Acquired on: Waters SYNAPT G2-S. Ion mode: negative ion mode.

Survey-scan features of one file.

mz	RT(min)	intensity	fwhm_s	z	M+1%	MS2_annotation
228.085	2.19	1.7e3	25	-	-
369.076	2.27	1.9e5	17	-	-
245.009	2.27	4.7e4	17	-	-
242.994	2.27	3.9e4	17	-	-
255.085	2.27	2.4e4	22	-	-
391.057	2.27	1.9e4	41	-	-
252.084	2.27	1.2e4	33	-	-
160.039	2.27	7.8e3	29	-	-
385.107	2.27	6.8e3	22	-	-
215.090	2.27	4.6e3	17	-	-
260.020	2.27	3.8e3	32	-	-
363.159	2.27	3.0e3	32	-	-
511.097	2.27	2.8e3	34	-	-
220.059	2.27	2.7e3	36	-	-
315.013	2.27	2.3e3	33	-	-
176.027	2.27	1.8e3	46	-	-
247.006	2.27	1.7e3	29	-	-
212.000	2.33	4.0e6	17	-	-
218.995	2.33	2.5e5	13	-	-	C7H7O6S-
275.019	2.33	1.4e5	20	-	-
203.000	2.33	4.7e4	13	-	-
371.091	2.33	4.0e4	17	1	15
377.138	2.33	1.8e4	17	1	17
195.064	2.33	7.4e3	20	-	-
270.988	2.33	6.2e3	29	-	-
161.023	2.33	4.2e3	20	-	-
123.044	2.33	4.1e3	33	-	-
399.121	2.33	3.4e3	32	1	33
393.072	2.33	3.0e3	32	-	-
191.033	2.33	3.0e3	41	-	-
304.081	2.33	2.0e3	22	-	-
178.049	2.41	2.0e6	16	-	-
145.060	2.41	4.6e5	12	-	-
250.068	2.41	6.4e4	24	-	-
127.050	2.41	3.7e4	12	-	-
383.036	2.41	3.5e4	16	-	-
399.157	2.41	2.2e4	12	-	-
162.054	2.41	1.4e4	24	-	-
246.988	2.41	1.3e4	12	-	-
128.034	2.41	1.1e4	8	-	-
206.079	2.41	1.0e4	41	-	-
383.090	2.41	5.7e3	24	1	19
217.105	2.41	5.2e3	16	-	-
299.018	2.41	4.0e3	16	-	-
381.075	2.41	3.6e3	24	-	-
341.027	2.41	3.2e3	37	-	-
409.104	2.41	2.6e3	32	-	-
306.096	2.41	2.4e3	29	-	-
441.130	2.41	2.1e3	42	-	-
175.038	2.41	2.0e3	20	-	-
343.042	2.41	1.8e3	46	-	-
241.116	2.47	6.2e5	17	1	10
287.018	2.47	3.5e5	17	-	-
367.096	2.47	9.0e4	20	1	15
289.033	2.47	5.1e4	12	-	-
258.988	2.47	2.7e4	17	1	11
207.063	2.47	2.3e4	17	-	-
415.024	2.47	2.0e4	17	1	17
525.112	2.47	1.3e4	17	1	32
335.128	2.47	9.3e3	17	-	-
401.172	2.47	7.9e3	25	1	18
295.124	2.47	7.7e3	20	-	-
401.136	2.47	7.0e3	17	1	22
167.033	2.47	6.9e3	12	-	-
369.110	2.47	6.4e3	24	-	-
309.100	2.47	6.2e3	12	-	-
209.079	2.47	4.4e3	20	-	-
357.112	2.47	4.2e3	29	-	-
285.002	2.47	4.0e3	34	-	-
197.127	2.47	2.6e3	24	-	-
397.105	2.47	2.4e3	58	-	-
329.027	2.47	2.3e3	37	-	-
230.009	2.53	2.9e5	16	-	-
150.054	2.53	3.4e4	12	-	-
393.041	2.53	1.4e4	16	-	-
331.042	2.53	1.3e4	12	-	-
371.126	2.53	7.4e3	20	-	-
259.115	2.53	6.1e3	12	-	-
403.057	2.53	5.3e3	16	-	-
355.096	2.53	4.4e3	20	-	-
425.099	2.53	3.6e3	25	-	-
226.015	2.53	3.3e3	37	-	-
183.064	2.53	2.1e3	34	-	-
257.099	2.53	1.9e3	29	-	-
242.009	2.61	2.7e4	20	-	-
257.008	2.61	1.7e4	13	-	-
193.033	2.61	8.8e3	17	-	-
215.089	2.61	8.0e3	17	-	-
137.060	2.61	6.4e3	17	-	-
177.054	2.61	6.2e3	13	-	-
435.081	2.61	4.5e3	17	-	-
439.114	2.61	4.1e3	34	-	-
389.077	2.61	3.8e3	17	-	-
361.106	2.61	3.7e3	37	-	-
471.175	2.61	3.7e3	20	-	-
237.072	2.61	2.5e3	20	-	-
201.110	2.67	4.8e4	17	-	-
379.095	2.67	4.3e4	17	-	-
259.024	2.67	7.6e3	17	-	-
347.128	2.67	4.7e3	21	-	-
299.072	2.67	3.5e3	29	-	-
395.089	2.67	2.6e3	52	-	-
413.134	2.67	2.5e3	13	-	-
225.110	2.67	2.2e3	25	-	-
405.167	2.67	1.7e3	61	-	-
202.999	2.75	2.0e5	21	-	-	C7H7O5S-
350.081	2.75	7.3e4	17	-	-
230.994	2.75	6.2e4	17	-	-
151.038	2.75	2.3e4	17	-	-
123.044	2.75	2.3e4	17	-	-
469.124	2.75	1.4e4	24	-	-
239.087	2.75	1.2e4	24	-	-
373.106	2.75	8.1e3	17	-	-
403.152	2.75	7.5e3	41	-	-
345.149	2.75	6.8e3	17	-	-
331.097	2.75	6.4e3	12	-	-
349.143	2.75	5.7e3	20	-	-
199.095	2.75	3.4e3	24	-	-
469.159	2.75	2.8e3	29	-	-
421.162	2.75	2.7e3	20	-	-
308.111	2.75	2.3e3	24	-	-
254.992	2.75	2.1e3	29	-	-
107.050	2.81	5.7e5	20	-	-
187.096	2.81	9.1e4	12	-	-
187.006	2.89	6.3e6	12	-	-
527.237	2.89	4.0e3	20	-	-
351.064	2.89	2.1e3	29	-	-
265.066	2.89	1.8e3	29	-	-
495.212	2.95	4.8e5	20	-	-
273.003	2.95	7.8e4	12	-	-
193.048	2.95	2.2e4	17	-	-
195.064	2.95	1.4e4	12	-	-
345.112	2.95	2.5e3	28	-	-
363.123	2.95	2.2e3	29	-	-
225.074	2.95	2.2e3	69	-	-
359.128	3.01	9.3e3	32	-	-
343.133	3.01	3.6e3	15	-	-
145.061	3.09	8.6e4	17	-	-
383.091	3.09	1.7e4	17	-	-
375.122	3.09	1.4e4	21	-	-
401.135	3.09	1.1e4	17	1	19
165.054	3.09	8.5e3	17	1	14
368.074	3.09	6.0e3	50	-	-
403.189	3.09	5.2e3	17	-	-
397.104	3.09	4.2e3	25	-	-
233.009	3.09	3.4e3	24	-	-
373.106	3.09	2.6e3	17	-	-
465.121	3.09	2.4e3	25	-	-
427.152	3.09	2.4e3	13	-	-
263.099	3.09	2.4e3	35	-	-
287.146	3.09	2.2e3	21	-	-
207.061	3.15	3.9e4	17	-	-
283.024	3.15	3.3e4	20	1	15
459.140	3.15	1.4e4	20	-	-
203.069	3.15	6.3e3	25	-	-
319.134	3.15	5.4e3	32	-	-
439.115	3.15	4.8e3	17	1	25
343.097	3.15	3.4e3	17	-	-
147.044	3.15	2.7e3	20	-	-
178.049	3.15	2.2e3	48	-	-
237.072	3.15	2.0e3	17	-	-
409.106	3.15	2.0e3	28	1	32
445.198	3.15	1.9e3	28	-	-
449.098	3.15	1.7e3	28	-	-
497.227	3.23	1.7e4	17	-	-
212.000	3.23	1.0e4	17	-	-
239.087	3.23	6.0e3	17	-	-
445.180	3.23	3.7e3	25	-	-
437.099	3.23	3.2e3	21	-	-
435.084	3.23	3.0e3	25	-	-
285.003	3.23	2.7e3	28	-	-
299.156	3.23	2.5e3	28	-	-
445.161	3.23	2.4e3	17	-	-
397.142	3.23	2.3e3	21	-	-
389.135	3.28	1.6e4	28	-	-
297.039	3.28	9.7e3	17	-	-
267.131	3.28	8.2e3	17	-	-
523.206	3.28	6.3e3	28	-	-
393.111	3.28	5.2e3	17	1	23
439.151	3.28	4.2e3	17	-	-
307.134	3.28	3.7e3	37	-	-
381.110	3.28	3.5e3	17	-	-
273.040	3.28	2.7e3	20	-	-
457.122	3.28	2.3e3	25	-	-
209.043	3.28	2.3e3	24	-	-
271.024	3.28	2.1e3	25	-	-
525.222	3.36	5.4e4	15	-	-
495.212	3.36	9.8e3	15	-	-
369.112	3.36	9.6e3	32	-	-
403.153	3.36	8.5e3	24	1	27
349.195	3.36	7.7e3	28	-	-
275.019	3.36	7.2e3	20	-	-
343.133	3.36	5.2e3	15	1	15
259.024	3.36	4.7e3	20	-	-
301.033	3.36	2.1e3	15	-	-
285.129	3.36	2.0e3	15	-	-
341.117	3.36	1.8e3	17	-	-
477.165	3.42	8.1e3	17	-	-
363.158	3.42	7.6e3	20	1	21
425.134	3.42	3.0e3	24	-	-
